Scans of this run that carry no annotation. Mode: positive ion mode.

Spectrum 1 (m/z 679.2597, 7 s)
+++ above 20% of base peak: [337.108, 365.139, 366.137]
++ 5-20%: [302.947, 338.116]
+ below 5%: [129.040, 234.962, 337.063, 339.094, 364.021, 365.017, 367.129, 371.926, 518.874, 519.405, 529.844, 539.022, 546.989, 560.937, 622.983, 642.443, 654.703, 677.048]

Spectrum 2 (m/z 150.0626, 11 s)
+++ above 20% of base peak: [105.027, 123.000, 130.990]
++ 5-20%: [122.013]

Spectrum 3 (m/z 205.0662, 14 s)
+++ above 20% of base peak: [205.067]
++ 5-20%: [203.052]
+ below 5%: [76.035, 84.037, 85.023, 115.031, 130.046, 132.031, 140.067, 141.104, 150.051, 158.072, 159.072, 160.052, 160.978, 161.995, 163.018, 163.986, 170.043, 185.036, 186.037, 187.044, 187.063, 188.053, 194.037, 197.044, 202.065, 203.155]

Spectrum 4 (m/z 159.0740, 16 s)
+++ above 20% of base peak: [113.067, 159.075]
++ 5-20%: [114.050, 115.086, 116.064, 116.083, 131.002]
+ below 5%: [84.955, 88.972, 96.967, 97.052, 97.071, 110.068, 112.026, 112.069, 113.963, 121.032, 121.989, 128.020, 133.009, 136.020, 141.055, 142.049, 147.050, 150.972]

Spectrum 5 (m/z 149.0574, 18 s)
+++ above 20% of base peak: [84.040, 102.050, 130.048, 149.057]
++ 5-20%: [85.043, 93.013, 105.028, 106.047]
+ below 5%: [88.952, 95.069, 102.026, 103.053, 106.019, 128.012, 131.047, 133.031, 137.025]

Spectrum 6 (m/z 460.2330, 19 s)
+++ above 20% of base peak: [118.082, 163.074]
++ 5-20%: [106.045, 119.086, 120.053, 127.929, 130.048, 146.090, 148.058, 163.055, 164.078, 184.060, 192.991, 233.083, 235.935, 239.197, 272.070, 274.972, 301.086, 307.022, 309.306, 332.966, 356.850, 361.073, 364.055, 389.106, 432.055, 446.159]

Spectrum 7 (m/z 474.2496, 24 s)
+++ above 20% of base peak: [132.099, 163.072]
++ 5-20%: [86.091, 133.100, 182.076, 262.093, 268.102, 337.105]
+ below 5%: [134.038, 148.047, 156.022, 163.127, 246.078, 246.892, 263.125, 271.126, 275.010, 307.116, 331.087, 332.925, 337.064, 338.096, 345.953, 353.090, 365.067, 390.164, 454.179, 470.892]

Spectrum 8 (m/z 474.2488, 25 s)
+++ above 20% of base peak: [132.099, 163.075]
++ 5-20%: [86.090, 133.106, 173.052, 305.073]
+ below 5%: [85.017, 88.033, 162.081, 164.063, 167.799, 240.033, 267.123, 267.149, 268.158, 269.113, 283.066, 285.121, 285.973, 303.041, 303.143, 323.186, 329.083, 333.009, 337.111, 364.013, 365.140, 420.687]

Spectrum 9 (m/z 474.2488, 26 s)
+++ above 20% of base peak: [132.099, 163.071, 337.102]
++ 5-20%: [86.092, 133.101, 157.118, 199.068, 226.096, 230.112, 233.076, 248.064, 261.107, 277.074, 289.073, 338.111, 340.824, 343.122, 347.037, 349.046, 356.069, 365.139, 376.121, 378.090, 388.994, 399.962, 430.116, 442.087, 459.077]

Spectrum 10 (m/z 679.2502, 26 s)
+++ above 20% of base peak: [337.107, 365.138, 366.140]
++ 5-20%: [97.026, 148.056, 305.080, 327.105, 338.094, 358.086, 361.212, 367.139, 376.074, 383.143, 393.101, 443.002, 444.752, 473.011, 504.045, 546.125]
+ below 5%: [263.914, 277.089, 280.115, 351.968, 405.083, 451.945, 460.447, 484.001, 494.191]

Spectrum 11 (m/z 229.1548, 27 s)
+++ above 20% of base peak: [149.060, 229.154]
++ 5-20%: [81.026, 112.073, 120.076, 128.029, 133.111, 138.060, 141.039, 166.042, 184.056, 184.130, 185.065, 188.896, 196.089, 197.092, 210.048, 210.077, 210.152, 217.057]
+ below 5%: [109.054, 118.934, 138.078, 143.046, 156.078, 183.067, 204.978]

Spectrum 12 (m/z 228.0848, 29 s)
+++ above 20% of base peak: [142.082, 184.057, 228.085]
++ 5-20%: [124.072, 128.948, 130.992, 137.064, 149.056, 160.989, 163.938, 165.049, 166.047, 166.085, 167.071, 171.064, 177.068, 180.102, 182.113, 185.054, 191.027, 195.070, 198.948, 205.005, 209.094, 209.157, 211.059, 214.077, 217.039]

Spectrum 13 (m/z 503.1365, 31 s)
+++ above 20% of base peak: [503.139]
++ 5-20%: [341.084]
+ below 5%: [105.029, 134.042, 151.038, 164.057, 185.095, 189.057, 189.123, 191.040, 203.053, 237.033, 241.116, 260.189, 272.060, 285.092, 289.035, 314.229, 327.965, 331.226, 336.028, 340.087, 342.083, 343.086, 361.092, 405.009, 451.066, 488.880]

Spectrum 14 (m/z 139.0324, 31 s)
+++ above 20% of base peak: [139.034]
++ 5-20%: [99.038, 100.991, 110.068]

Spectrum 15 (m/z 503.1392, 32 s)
+++ above 20% of base peak: [503.139]
++ 5-20%: [340.075, 341.080]
+ below 5%: [177.017, 178.026, 186.085, 189.073, 191.026, 213.071, 220.055, 240.014, 240.995, 260.056, 271.095, 286.986, 287.051, 291.064, 311.082, 328.006, 333.990, 337.112, 346.978, 356.125, 357.105, 368.093, 372.012, 485.084, 486.227]

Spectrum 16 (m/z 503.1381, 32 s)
+++ above 20% of base peak: [341.084, 503.136]
++ 5-20%: [340.075]
+ below 5%: [86.027, 86.089, 135.027, 139.037, 149.043, 161.018, 171.073, 177.012, 179.054, 189.088, 189.119, 200.061, 213.086, 260.972, 269.044, 270.986, 289.074, 291.084, 297.055, 317.041, 321.097, 339.105, 341.040, 362.014, 387.089]

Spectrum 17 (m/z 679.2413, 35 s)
+++ above 20% of base peak: [337.106, 365.135]
++ 5-20%: [266.856, 281.087, 338.102, 365.087, 366.140, 367.140]
+ below 5%: [140.042, 211.024, 281.039, 350.176, 362.845, 401.943, 434.512, 437.100, 455.038, 481.219, 503.927, 546.978, 576.729, 576.786, 581.176, 625.687, 631.068, 645.635]

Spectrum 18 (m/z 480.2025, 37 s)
+++ above 20% of base peak: [166.084, 337.106]
++ 5-20%: [120.074, 167.087, 245.090, 246.975, 313.096, 319.870, 338.111, 419.959, 477.874]
+ below 5%: [131.044, 140.043, 149.067, 215.098, 218.998, 255.097, 270.143, 276.899, 300.019, 342.009, 360.151, 373.046, 391.995, 399.108, 418.093, 431.996, 451.193]

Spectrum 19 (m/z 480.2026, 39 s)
+++ above 20% of base peak: [120.076, 166.084]
++ 5-20%: [121.077, 131.045, 167.089, 337.104]
+ below 5%: [127.037, 149.062, 163.058, 165.053, 165.983, 168.096, 217.037, 223.063, 225.112, 258.946, 281.198, 289.008, 306.094, 311.039, 337.015, 364.961, 371.241, 393.054, 393.116, 420.091, 436.936, 450.157]

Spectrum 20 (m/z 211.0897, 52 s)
+++ above 20% of base peak: [105.029, 149.056, 211.093]
++ 5-20%: [97.059, 106.034, 141.073, 150.069, 153.047, 163.037, 164.071, 165.000, 174.966, 186.913, 188.030]

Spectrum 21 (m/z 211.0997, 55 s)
+++ above 20% of base peak: [105.030, 149.059, 150.059]
++ 5-20%: [95.080, 107.042, 107.082, 111.076, 125.016, 132.973, 137.017, 140.953, 146.971, 152.041, 167.051, 194.077, 195.072, 195.123]

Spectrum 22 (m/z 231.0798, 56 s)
+++ above 20% of base peak: [184.094, 188.111, 189.120, 231.084]
++ 5-20%: [94.058, 134.036, 163.031, 178.047, 180.016, 184.131, 205.010, 207.009, 214.961, 215.068, 221.047, 223.046]

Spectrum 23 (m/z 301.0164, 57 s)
+++ above 20% of base peak: [221.058]
++ 5-20%: [186.084, 220.051, 222.058, 223.060, 244.085]
+ below 5%: [125.056, 169.057, 182.974, 185.074, 187.091, 204.027, 209.123, 210.032, 219.002, 219.036, 221.013, 223.029, 224.055, 228.019, 238.142, 239.089, 243.001, 255.049, 257.063, 259.027, 273.066, 278.106]

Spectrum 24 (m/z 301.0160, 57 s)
+++ above 20% of base peak: [221.058]
++ 5-20%: [185.081, 186.090, 204.028, 222.061, 223.058, 301.012]
+ below 5%: [157.078, 159.038, 169.058, 170.066, 176.990, 187.024, 222.966, 225.075, 251.081, 258.229, 267.030]

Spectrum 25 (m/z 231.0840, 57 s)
+++ above 20% of base peak: [188.117, 231.083]
++ 5-20%: [137.018, 145.014, 145.068, 180.968, 184.932, 186.992, 187.022, 197.012, 204.035, 213.058, 219.010, 220.088, 221.083, 229.076]

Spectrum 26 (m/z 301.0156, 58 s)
+++ above 20% of base peak: [221.058]
++ 5-20%: [185.077, 186.089, 222.059, 223.053, 301.019]
+ below 5%: [157.083, 204.035, 205.034]

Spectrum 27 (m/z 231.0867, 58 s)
+++ above 20% of base peak: [99.040, 105.029, 115.991, 134.010, 157.015, 157.104, 171.090, 181.100, 188.114, 188.980, 191.022, 220.074]

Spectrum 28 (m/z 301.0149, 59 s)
+++ above 20% of base peak: [221.057, 223.055, 301.016]
++ 5-20%: [157.081, 185.080, 186.087, 222.061]
+ below 5%: [187.093, 204.028, 299.148]

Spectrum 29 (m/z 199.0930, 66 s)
+++ above 20% of base peak: [199.091]
++ 5-20%: [95.083, 112.012, 121.063, 123.031, 125.101, 131.000, 139.062, 158.005, 158.957, 163.078, 176.007, 176.974, 178.037, 180.959, 188.120, 190.965]
+ below 5%: [106.035, 111.061, 113.049, 126.952, 128.946, 153.126, 155.060, 167.008, 173.003, 180.072, 197.012]

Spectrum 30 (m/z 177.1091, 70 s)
+++ above 20% of base peak: [97.060, 141.087]
++ 5-20%: [84.954, 98.062, 99.069, 136.928, 159.085, 177.107]
+ below 5%: [128.948, 133.973, 157.949, 175.056]

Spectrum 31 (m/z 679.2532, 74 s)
+++ above 20% of base peak: [337.105, 365.137, 366.139]
++ 5-20%: [338.109]
+ below 5%: [339.114, 367.142]

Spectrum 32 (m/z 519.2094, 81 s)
+++ above 20% of base peak: [188.068, 205.095, 337.108]
++ 5-20%: [174.900, 189.077, 206.099, 207.077, 240.089, 345.033]
+ below 5%: [149.054, 170.053, 197.019, 261.109, 263.052, 269.125, 305.117, 305.171, 316.919, 335.041, 338.086, 351.948, 356.178, 365.036, 374.950, 401.188, 403.970, 414.865, 502.012]

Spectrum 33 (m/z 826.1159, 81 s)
+++ above 20% of base peak: [622.028]
++ 5-20%: [188.069, 205.096, 539.994, 623.033, 624.020]
+ below 5%: [143.069, 159.091, 170.965, 205.061, 243.942, 289.944, 311.951, 400.946, 477.978, 487.065, 488.982, 507.478, 518.886, 556.419, 582.997, 622.620, 626.493, 631.870, 747.784]

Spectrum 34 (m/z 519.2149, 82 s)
+++ above 20% of base peak: [188.070, 205.093, 337.104]
++ 5-20%: [132.077, 143.069, 146.055, 159.089, 189.068, 190.074, 205.120, 206.104, 275.006, 291.133, 320.009, 338.109, 338.167, 356.996, 363.091, 365.138, 425.042]
+ below 5%: [243.109, 387.039, 476.968, 483.033, 517.106]

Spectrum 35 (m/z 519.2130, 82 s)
+++ above 20% of base peak: [188.069, 205.096]
++ 5-20%: [189.071, 206.098, 337.105]
+ below 5%: [120.066, 139.036, 146.053, 206.070, 207.078, 207.104, 209.015, 213.060, 279.044, 283.035, 288.124, 311.139, 311.261, 337.139, 339.074, 375.185, 415.131, 425.079, 433.121, 452.033, 461.538, 477.789, 516.143]

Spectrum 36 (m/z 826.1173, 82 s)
+++ above 20% of base peak: [622.027]
++ 5-20%: [188.067, 205.094, 206.101, 623.027]
+ below 5%: [391.967, 439.124, 476.007, 477.986, 540.012, 591.070, 595.516, 620.937, 622.968, 624.048, 704.689, 769.347]

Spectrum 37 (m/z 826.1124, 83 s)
+++ above 20% of base peak: [205.095, 622.028]
++ 5-20%: [188.066, 623.030]
+ below 5%: [117.067, 142.063, 189.072, 207.035, 251.118, 267.164, 331.949, 369.113, 403.008, 451.494, 455.984, 475.983, 486.055, 539.896, 540.004, 570.966, 624.024, 625.036, 667.009, 679.820, 715.958, 726.095, 740.237]

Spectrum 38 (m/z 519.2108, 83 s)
+++ above 20% of base peak: [188.070, 205.097, 337.107]
++ 5-20%: [189.071, 205.053, 206.098]
+ below 5%: [130.064, 146.058, 147.063, 159.092, 188.036, 190.077, 226.210, 227.962, 235.057, 252.951, 259.094, 284.087, 317.085, 332.985, 338.112, 344.089, 365.136, 379.354, 388.953, 392.792, 393.434, 423.087]

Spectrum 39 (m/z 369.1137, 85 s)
+++ above 20% of base peak: [367.140, 369.117]
++ 5-20%: [135.029, 208.061, 268.928, 280.061, 287.106, 300.103, 313.127, 320.919, 349.065, 349.206]
+ below 5%: [173.129, 177.013, 225.070, 233.067, 251.085, 253.132, 261.870, 264.065, 322.930, 349.145, 351.161, 355.340, 367.231]

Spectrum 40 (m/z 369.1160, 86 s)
+++ above 20% of base peak: [369.116]
++ 5-20%: [182.947, 185.041, 195.099, 196.040, 201.017, 207.059, 209.080, 223.044, 233.038, 247.092, 248.033, 277.056, 278.979, 279.968, 282.975, 292.966, 322.928, 332.114, 332.884, 333.868, 339.101, 367.104, 367.138, 367.187]

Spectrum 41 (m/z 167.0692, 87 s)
+++ above 20% of base peak: [167.070]
++ 5-20%: [81.070, 84.957, 105.030, 137.033, 139.071, 143.994, 149.020]

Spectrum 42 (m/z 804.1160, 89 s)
+++ above 20% of base peak: [183.098]
++ 5-20%: [184.102, 185.102, 495.153, 526.183, 640.275, 644.011, 653.026, 698.585]
+ below 5%: [233.077, 239.095, 337.109, 420.790, 501.163, 546.975, 551.984, 554.490, 554.863, 558.481, 596.888, 615.140, 628.997, 640.851, 641.017, 648.166, 674.000, 709.083, 734.708]

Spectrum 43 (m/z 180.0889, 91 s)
+++ above 20% of base peak: [171.085, 180.087]
++ 5-20%: [107.084, 139.968, 158.059, 159.083, 162.079]
+ below 5%: [95.077, 118.044, 118.967, 125.089, 128.981, 159.033, 163.065, 173.051]

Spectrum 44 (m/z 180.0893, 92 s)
+++ above 20% of base peak: [171.084, 180.090]
++ 5-20%: [125.092, 162.078]
+ below 5%: [107.082, 121.100, 137.025, 141.054, 143.103, 144.063, 151.072, 159.063, 159.082, 168.085, 170.067, 170.080, 173.083]

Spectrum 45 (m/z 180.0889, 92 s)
+++ above 20% of base peak: [171.084, 180.088]
++ 5-20%: [125.092, 143.101, 162.084]
+ below 5%: [106.028, 112.989, 144.055, 147.037, 151.037, 155.991, 159.020, 161.027, 167.038, 167.797, 168.054, 170.076, 172.091]

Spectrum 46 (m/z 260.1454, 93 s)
+++ above 20% of base peak: [143.103, 171.084, 180.088]
++ 5-20%: [86.091, 125.095, 130.045, 132.096, 181.092, 198.115, 199.068, 207.033, 217.073]
+ below 5%: [90.941, 109.057, 112.983, 144.108, 168.971, 177.092, 181.052, 183.098, 184.032, 186.032, 202.921, 208.048, 225.063, 228.008, 231.077, 244.115]

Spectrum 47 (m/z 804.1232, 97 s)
+++ above 20% of base peak: [183.099, 644.009]
++ 5-20%: [143.101, 184.098, 336.849, 556.008, 645.005, 650.453]
+ below 5%: [165.090, 179.067, 353.102, 407.059, 488.093, 528.466, 540.913, 550.008, 574.487, 581.001, 590.380, 594.056, 649.139, 670.533, 672.460, 686.184, 715.218, 736.813, 801.837]

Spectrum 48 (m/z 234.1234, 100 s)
+++ above 20% of base peak: [95.059, 108.058, 132.072, 153.049, 155.052, 160.993, 190.134, 201.055, 209.971]
++ 5-20%: [164.919, 212.879, 212.964]

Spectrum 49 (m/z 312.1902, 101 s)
+++ above 20% of base peak: [149.056]
++ 5-20%: [129.077, 149.028, 161.093, 174.033, 182.040, 215.052, 216.034, 221.030, 259.047, 268.022, 304.104, 312.194]
+ below 5%: [83.057, 135.078, 137.019, 143.104, 194.975, 195.015, 196.950, 210.905, 227.097, 251.131, 266.127, 267.056, 294.137, 294.993]

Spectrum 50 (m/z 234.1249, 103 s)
+++ above 20% of base peak: [105.024, 173.103, 190.131]
++ 5-20%: [96.056, 108.075, 137.027, 146.090, 161.105, 170.959, 175.157, 177.030, 189.016, 191.128, 193.060, 207.030, 218.079]

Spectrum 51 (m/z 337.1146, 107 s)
+++ above 20% of base peak: [181.082]
++ 5-20%: [159.081, 170.078]
+ below 5%: [177.052, 182.086, 195.038, 217.071, 256.086, 263.070, 335.311]

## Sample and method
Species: Homo sapiens
Acquired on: maXis
Clinical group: healthy
Material: skin
Study: DrugMetabolism
